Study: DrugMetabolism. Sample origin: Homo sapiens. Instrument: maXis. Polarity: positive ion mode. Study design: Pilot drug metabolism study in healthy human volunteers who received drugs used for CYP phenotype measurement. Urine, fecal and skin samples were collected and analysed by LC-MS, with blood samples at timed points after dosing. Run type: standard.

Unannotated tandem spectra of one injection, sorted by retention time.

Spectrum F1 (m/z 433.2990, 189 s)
<pre>
179.999(63)
196.975(139)
197.010(84)
198.009(73)
213.004(214)
214.007(75)
214.984(113)
217.083(59)
229.003(78)
247.006(70)
271.134(89)
277.005(70)
281.108(104)
282.111(61)
283.085(68)
313.065(70)
321.058(68)
329.061(52)
338.700(54)
357.175(52)
365.135(71)
371.395(66)
396.130(75)
409.033(56)
421.043(209)
431.242(82)
431.329(54)
433.299(999)
</pre>

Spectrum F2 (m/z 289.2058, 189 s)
<pre>
121.010(108)
123.006(43)
137.005(246)
138.009(27)
139.021(55)
153.001(325)
155.014(194)
156.015(61)
171.012(999)
172.015(163)
173.009(30)
186.076(28)
217.111(21)
221.101(29)
223.079(26)
223.117(608)
224.119(166)
225.116(44)
228.958(23)
239.111(327)
240.112(39)
257.155(24)
283.090(29)
</pre>

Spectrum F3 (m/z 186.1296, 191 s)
<pre>
75.021(56)
79.016(35)
93.032(31)
107.048(51)
127.091(130)
145.102(140)
163.113(999)
164.115(71)
181.124(441)
182.126(47)
186.129(226)
</pre>

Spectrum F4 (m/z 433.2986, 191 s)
<pre>
87.039(57)
157.116(57)
164.975(65)
177.986(67)
197.012(276)
198.978(74)
216.998(108)
221.051(84)
228.998(278)
242.944(79)
247.015(132)
267.092(89)
268.087(134)
271.133(65)
276.961(72)
281.113(125)
283.090(79)
287.949(65)
303.058(113)
305.958(57)
352.309(72)
380.184(67)
386.113(67)
389.026(57)
410.177(72)
413.308(69)
431.258(72)
433.300(999)
</pre>

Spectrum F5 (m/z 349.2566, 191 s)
<pre>
163.112(145)
171.012(293)
185.095(448)
199.005(92)
201.226(99)
215.995(102)
223.115(152)
223.135(92)
230.994(99)
235.952(112)
237.246(92)
239.114(303)
240.114(119)
262.119(129)
268.147(277)
269.150(250)
271.129(129)
274.968(96)
275.184(99)
283.097(152)
284.694(96)
307.212(999)
308.189(178)
308.214(267)
309.213(129)
315.675(109)
347.215(139)
349.261(353)
</pre>

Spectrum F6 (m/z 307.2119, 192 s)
<pre>
121.010(74)
137.008(36)
137.047(14)
138.007(15)
153.000(104)
155.015(66)
170.066(12)
171.012(264)
172.012(49)
173.008(25)
205.106(22)
206.105(13)
212.093(13)
221.081(13)
221.101(17)
223.118(394)
224.118(84)
225.113(22)
226.106(15)
239.112(258)
240.115(24)
241.131(13)
246.130(20)
251.087(11)
257.114(13)
258.028(11)
289.203(31)
307.212(999)
</pre>

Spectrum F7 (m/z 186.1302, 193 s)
<pre>
75.020(79)
93.032(33)
127.090(131)
135.080(27)
145.101(165)
163.113(999)
164.116(47)
181.124(541)
182.124(39)
186.130(212)
</pre>

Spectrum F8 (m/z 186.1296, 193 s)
<pre>
75.020(43)
79.016(24)
93.032(39)
127.091(98)
128.091(23)
145.102(146)
163.113(999)
164.115(63)
181.124(602)
182.125(50)
186.129(184)
</pre>

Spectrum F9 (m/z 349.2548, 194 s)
<pre>
137.011(112)
152.999(189)
155.013(182)
163.113(255)
171.010(367)
173.012(103)
178.009(103)
185.095(999)
186.096(311)
200.093(268)
209.028(136)
215.001(155)
223.113(235)
224.114(136)
227.078(119)
229.089(116)
239.112(126)
239.140(112)
266.169(109)
275.694(112)
283.096(562)
289.188(103)
292.717(119)
307.212(814)
308.210(112)
308.904(146)
347.188(142)
349.256(304)
</pre>

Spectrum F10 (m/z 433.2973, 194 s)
<pre>
95.083(64)
116.976(76)
196.008(61)
197.007(261)
198.981(76)
211.017(71)
213.003(195)
214.953(66)
214.982(100)
216.999(132)
228.999(432)
230.000(73)
247.013(171)
259.128(81)
260.046(71)
267.083(225)
269.096(73)
271.129(68)
281.102(181)
283.091(127)
288.063(73)
328.047(78)
338.003(64)
349.209(95)
369.003(68)
412.788(71)
414.142(73)
433.291(999)
</pre>

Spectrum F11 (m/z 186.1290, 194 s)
<pre>
75.021(43)
79.017(38)
93.032(27)
95.011(20)
107.049(26)
127.090(135)
145.101(169)
163.113(999)
164.115(65)
165.110(22)
181.123(618)
182.125(59)
186.130(231)
</pre>

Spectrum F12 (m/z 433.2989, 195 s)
<pre>
180.970(70)
194.994(94)
198.992(57)
199.983(59)
200.012(66)
214.984(121)
217.001(72)
221.067(77)
224.883(81)
228.971(64)
228.997(189)
230.998(68)
255.092(81)
257.027(61)
267.086(116)
270.301(75)
289.143(81)
297.101(59)
346.055(88)
348.974(68)
350.085(90)
365.136(86)
367.153(61)
373.257(59)
400.971(75)
411.756(59)
421.042(105)
433.299(999)
</pre>

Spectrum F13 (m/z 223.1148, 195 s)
<pre>
89.052(30)
106.040(30)
131.155(47)
132.827(21)
149.045(60)
158.051(114)
171.014(50)
172.038(36)
172.939(20)
182.090(20)
191.093(105)
191.768(27)
192.098(40)
200.096(999)
201.076(33)
201.103(65)
206.121(23)
208.023(29)
209.004(38)
209.106(91)
210.101(46)
212.106(33)
</pre>

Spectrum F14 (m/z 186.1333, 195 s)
<pre>
75.021(39)
79.016(31)
93.032(53)
107.048(31)
121.066(29)
127.090(147)
145.102(163)
163.113(999)
164.116(78)
181.125(539)
182.127(74)
</pre>

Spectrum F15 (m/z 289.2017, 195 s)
<pre>
121.010(164)
122.010(21)
123.006(22)
137.006(246)
138.009(39)
139.021(78)
153.001(233)
154.004(31)
155.016(255)
156.017(41)
171.012(999)
172.012(83)
173.011(53)
189.022(26)
221.105(32)
223.118(619)
224.118(121)
225.119(76)
239.113(340)
240.114(85)
241.113(28)
283.101(23)
</pre>

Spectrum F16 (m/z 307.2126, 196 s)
<pre>
121.011(44)
122.011(14)
137.005(104)
138.006(9)
152.999(62)
154.005(8)
155.016(47)
156.019(8)
164.061(10)
171.012(223)
172.006(23)
173.010(18)
221.099(33)
222.103(11)
223.117(367)
224.119(86)
225.115(26)
239.065(8)
239.113(279)
240.114(52)
263.095(8)
264.141(15)
273.106(9)
283.024(11)
289.043(8)
290.208(13)
305.128(11)
307.213(999)
</pre>

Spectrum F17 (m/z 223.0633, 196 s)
<pre>
114.992(26)
134.001(24)
156.010(22)
156.991(24)
158.052(115)
159.049(27)
164.921(22)
167.057(22)
191.000(24)
191.096(80)
200.098(999)
201.097(100)
203.106(24)
209.016(25)
209.075(25)
209.108(22)
211.801(20)
213.043(22)
218.103(28)
</pre>

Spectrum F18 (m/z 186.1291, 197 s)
<pre>
75.021(55)
77.000(36)
79.016(48)
89.035(24)
93.031(40)
107.050(42)
127.091(130)
145.102(167)
163.113(999)
164.115(104)
165.112(29)
181.124(519)
182.125(37)
186.129(242)
</pre>

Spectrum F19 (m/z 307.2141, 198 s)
<pre>
121.009(57)
122.012(21)
123.016(13)
137.005(99)
138.008(17)
139.021(30)
153.001(183)
153.998(39)
155.016(112)
156.021(16)
171.011(332)
172.012(41)
186.076(13)
205.105(17)
221.099(30)
223.117(625)
224.118(74)
225.113(34)
239.112(284)
240.120(45)
243.101(13)
285.065(17)
289.206(36)
307.212(999)
</pre>

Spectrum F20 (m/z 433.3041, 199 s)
<pre>
166.982(46)
178.997(60)
180.972(65)
194.997(51)
197.010(128)
198.990(96)
213.007(87)
215.011(55)
217.097(39)
218.008(45)
229.001(302)
230.993(54)
242.093(49)
245.101(42)
247.007(83)
248.013(60)
261.049(41)
267.088(122)
281.101(135)
301.967(55)
316.849(57)
332.046(46)
338.997(49)
351.183(62)
353.966(42)
421.017(42)
421.049(57)
433.300(999)
</pre>

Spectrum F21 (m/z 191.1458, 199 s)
<pre>
77.014(156)
77.054(120)
79.016(335)
80.015(197)
81.012(102)
95.011(221)
105.025(108)
116.006(185)
126.010(156)
145.106(179)
155.117(120)
158.048(646)
163.115(191)
166.020(167)
167.023(185)
167.054(173)
168.943(102)
171.011(120)
177.007(108)
189.129(114)
191.147(999)
</pre>

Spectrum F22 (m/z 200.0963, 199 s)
<pre>
95.008(47)
113.051(76)
117.950(47)
125.000(61)
129.089(55)
136.117(42)
143.002(61)
155.036(55)
158.049(163)
163.117(50)
167.059(71)
168.054(97)
176.053(61)
176.976(108)
177.065(55)
180.072(87)
181.158(61)
191.093(179)
197.075(66)
200.099(999)
</pre>

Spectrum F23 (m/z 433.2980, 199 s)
<pre>
134.974(78)
151.023(62)
181.043(78)
194.993(123)
198.008(90)
198.988(82)
210.997(72)
213.007(105)
219.111(72)
229.003(173)
232.989(132)
242.085(58)
247.074(68)
255.916(58)
267.086(169)
271.131(90)
280.951(74)
281.103(165)
283.092(138)
284.077(95)
313.008(68)
331.267(64)
347.180(55)
351.176(72)
385.370(60)
412.048(72)
420.731(62)
433.302(999)
</pre>

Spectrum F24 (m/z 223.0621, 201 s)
<pre>
123.993(42)
155.017(47)
155.173(38)
158.048(261)
161.061(50)
167.058(150)
171.007(42)
172.991(38)
173.057(47)
174.997(38)
179.102(56)
181.068(44)
189.054(49)
190.097(45)
191.090(158)
191.239(70)
192.082(45)
194.993(50)
200.096(999)
201.096(68)
202.098(38)
207.032(49)
209.103(160)
210.006(45)
210.999(50)
212.110(50)
220.054(70)
223.063(378)
</pre>

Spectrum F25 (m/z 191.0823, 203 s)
<pre>
93.027(36)
133.992(56)
145.094(34)
151.819(63)
157.044(68)
163.116(59)
167.943(29)
181.097(41)
188.023(45)
189.054(59)
189.176(36)
191.084(999)
</pre>

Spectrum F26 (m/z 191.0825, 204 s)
<pre>
115.049(63)
147.088(87)
150.011(65)
163.110(59)
165.068(37)
168.019(41)
168.944(41)
173.002(41)
177.133(57)
184.953(55)
189.075(70)
191.085(999)
</pre>

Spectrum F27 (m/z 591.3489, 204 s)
<pre>
124.071(80)
133.082(92)
228.144(72)
232.130(72)
233.133(126)
234.092(100)
237.047(66)
275.145(63)
278.101(72)
278.188(999)
279.193(249)
282.080(66)
284.009(69)
333.187(69)
337.104(66)
372.039(69)
387.141(74)
426.992(63)
447.239(112)
450.985(94)
454.479(66)
481.005(94)
503.011(69)
529.932(112)
535.095(63)
538.703(69)
569.050(69)
577.564(77)
</pre>

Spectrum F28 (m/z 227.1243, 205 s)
<pre>
142.044(57)
158.988(36)
163.114(42)
163.144(71)
181.012(40)
182.982(51)
185.093(38)
186.959(47)
200.095(113)
209.129(75)
219.067(36)
222.130(71)
227.126(999)
</pre>

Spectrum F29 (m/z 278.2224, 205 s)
<pre>
84.077(26)
91.049(112)
105.065(112)
117.066(208)
129.066(26)
155.084(89)
178.073(53)
179.084(70)
191.084(226)
192.089(75)
193.100(37)
203.082(51)
204.094(78)
205.101(112)
207.119(33)
218.107(119)
219.110(35)
233.132(999)
234.135(165)
</pre>

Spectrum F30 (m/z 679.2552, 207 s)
<pre>
183.035(76)
201.074(59)
254.131(59)
263.132(88)
277.084(66)
319.026(57)
327.014(59)
335.215(59)
337.105(558)
338.105(133)
365.136(999)
365.183(81)
366.143(154)
391.025(81)
415.012(59)
431.062(71)
521.577(69)
533.168(57)
535.852(62)
537.042(64)
537.899(69)
583.026(78)
591.117(66)
603.040(78)
603.388(76)
618.391(90)
641.036(62)
676.599(95)
</pre>

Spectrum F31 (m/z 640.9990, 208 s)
<pre>
80.047(356)
147.095(517)
235.062(333)
249.053(276)
258.131(425)
259.032(448)
274.165(333)
282.076(344)
285.063(276)
323.230(299)
331.223(287)
337.102(884)
338.110(413)
387.226(287)
389.237(321)
449.243(276)
494.241(356)
495.059(287)
516.167(299)
540.290(425)
542.344(344)
550.784(344)
579.026(299)
603.037(402)
605.904(448)
609.288(379)
616.738(287)
640.997(999)
</pre>

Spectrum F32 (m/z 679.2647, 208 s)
<pre>
89.054(95)
133.081(102)
149.007(92)
307.120(88)
310.033(85)
335.188(99)
337.103(466)
338.110(224)
365.134(999)
365.782(85)
366.138(265)
366.203(95)
397.227(85)
401.249(126)
409.061(95)
410.953(109)
486.042(85)
502.105(99)
525.160(85)
527.035(95)
536.111(92)
577.572(88)
600.591(88)
615.339(82)
625.887(105)
639.917(92)
665.419(88)
677.056(119)
</pre>

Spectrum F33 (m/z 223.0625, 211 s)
<pre>
83.044(119)
98.971(67)
124.026(75)
137.130(97)
141.123(142)
149.022(395)
158.045(82)
163.067(116)
167.057(101)
180.948(63)
199.984(89)
200.041(75)
200.098(533)
209.010(119)
209.096(116)
210.013(63)
223.063(999)
</pre>

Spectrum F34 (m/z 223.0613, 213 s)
<pre>
129.991(107)
140.029(107)
145.014(90)
158.051(237)
163.070(103)
182.086(125)
190.998(72)
192.094(121)
192.120(152)
196.016(112)
198.992(107)
200.097(574)
200.978(134)
201.042(99)
204.048(81)
207.040(157)
210.101(148)
212.137(90)
223.064(999)
</pre>

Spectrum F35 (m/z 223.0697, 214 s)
<pre>
149.053(221)
158.044(250)
169.045(336)
191.093(586)
200.100(999)
205.091(288)
206.889(250)
216.983(365)
217.087(173)
</pre>

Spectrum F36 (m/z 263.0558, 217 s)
<pre>
155.099(18)
156.997(33)
161.089(26)
172.990(21)
175.135(24)
181.067(21)
185.055(28)
196.034(22)
216.023(14)
221.803(27)
223.063(76)
224.067(33)
225.039(107)
225.072(23)
226.040(15)
228.974(24)
241.083(35)
243.057(43)
245.162(23)
248.060(16)
255.016(26)
255.098(37)
263.055(999)
</pre>

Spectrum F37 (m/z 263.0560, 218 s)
<pre>
95.078(97)
130.922(55)
156.999(55)
167.055(88)
200.102(63)
204.054(44)
223.066(168)
224.071(80)
225.042(166)
226.024(86)
227.018(102)
229.158(52)
241.095(77)
242.071(63)
242.117(77)
259.068(83)
261.088(91)
263.056(999)
</pre>

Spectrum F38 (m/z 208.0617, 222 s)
<pre>
105.029(91)
163.113(120)
181.034(188)
184.109(103)
189.997(137)
190.085(97)
197.059(148)
208.063(999)
</pre>

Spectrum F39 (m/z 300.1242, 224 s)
<pre>
166.075(23)
184.108(35)
188.097(22)
238.030(24)
243.091(20)
254.126(20)
268.097(999)
269.099(193)
270.103(37)
272.096(21)
286.112(120)
291.110(27)
294.046(24)
</pre>

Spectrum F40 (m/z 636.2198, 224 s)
<pre>
88.037(30)
189.093(35)
263.119(29)
291.892(27)
296.039(30)
306.106(31)
309.033(25)
320.106(26)
321.237(31)
322.105(999)
323.108(124)
323.185(42)
324.108(78)
337.109(101)
339.103(25)
353.121(45)
365.140(61)
369.182(27)
384.171(38)
407.049(39)
412.404(31)
478.991(29)
483.295(30)
488.341(36)
543.039(26)
545.095(26)
551.522(41)
611.960(37)
</pre>

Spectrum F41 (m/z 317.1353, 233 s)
<pre>
105.030(50)
106.034(33)
114.967(41)
149.057(999)
149.098(41)
150.060(145)
150.808(22)
151.065(41)
181.102(42)
190.007(29)
197.015(38)
218.867(37)
226.944(25)
250.094(29)
258.103(33)
266.998(26)
288.945(33)
297.028(45)
299.065(37)
314.352(33)
317.137(127)
</pre>

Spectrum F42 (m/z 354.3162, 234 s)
<pre>
76.023(81)
76.998(85)
82.066(85)
129.064(81)
135.080(85)
142.111(81)
144.992(100)
147.083(110)
149.057(81)
165.086(78)
224.990(88)
237.112(113)
279.995(81)
280.091(81)
287.154(78)
313.288(354)
314.290(85)
329.329(78)
331.304(717)
331.347(204)
331.771(122)
332.308(197)
332.981(88)
333.334(116)
337.255(78)
349.104(81)
349.314(179)
354.321(999)
</pre>

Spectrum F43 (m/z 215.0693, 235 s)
<pre>
88.948(58)
137.011(86)
158.054(113)
161.995(86)
183.099(74)
184.113(245)
195.058(89)
197.071(86)
199.048(80)
200.089(120)
203.931(58)
204.064(156)
206.061(80)
209.039(77)
211.047(116)
212.100(74)
215.068(999)
</pre>

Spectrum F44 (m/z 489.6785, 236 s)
<pre>
268.097(154)
269.101(28)
276.090(28)
314.086(56)
316.085(33)
319.098(36)
328.102(179)
333.114(265)
334.101(33)
342.118(999)
343.120(114)
344.115(23)
388.107(26)
489.678(997)
</pre>

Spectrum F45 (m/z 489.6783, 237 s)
<pre>
268.097(137)
269.099(28)
276.090(19)
314.086(46)
316.085(23)
319.098(22)
328.102(134)
329.104(19)
333.114(226)
334.107(40)
342.118(876)
343.120(89)
344.116(20)
388.106(28)
489.679(999)
</pre>

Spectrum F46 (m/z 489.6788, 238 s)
<pre>
212.110(18)
258.079(20)
268.097(102)
269.100(24)
298.072(20)
314.085(42)
316.085(24)
319.097(23)
328.101(152)
333.113(257)
333.345(19)
334.109(45)
342.073(18)
342.119(835)
343.121(104)
344.114(25)
388.108(25)
487.054(32)
487.557(24)
489.678(999)
</pre>

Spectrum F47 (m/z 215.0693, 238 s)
<pre>
85.097(59)
123.114(85)
150.942(53)
151.939(56)
151.972(59)
184.117(76)
186.992(88)
196.183(100)
200.096(159)
201.101(76)
203.139(167)
204.060(159)
210.092(56)
213.061(206)
213.157(68)
215.068(999)
</pre>

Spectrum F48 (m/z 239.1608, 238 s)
<pre>
105.027(207)
163.059(154)
185.108(169)
191.946(123)
195.062(261)
203.178(146)
204.062(599)
206.062(423)
213.065(177)
213.158(407)
215.072(999)
226.042(138)
237.293(215)
239.159(945)
</pre>

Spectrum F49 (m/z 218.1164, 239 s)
<pre>
97.093(22)
105.028(116)
143.048(32)
166.039(41)
167.052(40)
168.105(34)
170.973(25)
172.069(29)
177.087(56)
181.114(36)
189.043(24)
189.113(43)
190.045(45)
194.802(47)
194.834(52)
195.043(57)
196.117(31)
197.014(36)
200.103(38)
203.797(25)
204.059(101)
206.068(34)
211.976(38)
212.961(37)
215.070(322)
216.109(29)
218.117(999)
</pre>

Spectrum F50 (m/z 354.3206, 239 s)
<pre>
77.000(154)
95.014(81)
97.095(131)
113.124(96)
117.074(102)
127.088(87)
131.088(235)
137.093(93)
145.103(116)
148.088(90)
163.102(81)
165.094(145)
179.137(87)
190.118(93)
208.136(90)
209.116(84)
237.120(81)
247.072(90)
267.265(93)
313.297(235)
314.296(90)
318.132(84)
331.260(139)
331.298(685)
332.303(154)
345.669(87)
349.322(116)
354.320(999)
</pre>

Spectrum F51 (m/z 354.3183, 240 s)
<pre>
76.021(67)
77.001(102)
93.033(87)
95.011(81)
97.096(118)
117.069(111)
121.062(57)
127.091(63)
131.087(104)
147.081(161)
158.956(59)
217.005(63)
279.155(61)
295.183(78)
296.287(63)
313.291(357)
314.297(89)
320.277(85)
331.028(63)
331.306(999)
332.305(231)
334.301(67)
342.758(61)
349.322(137)
350.293(67)
352.036(65)
352.301(115)
354.321(690)
</pre>
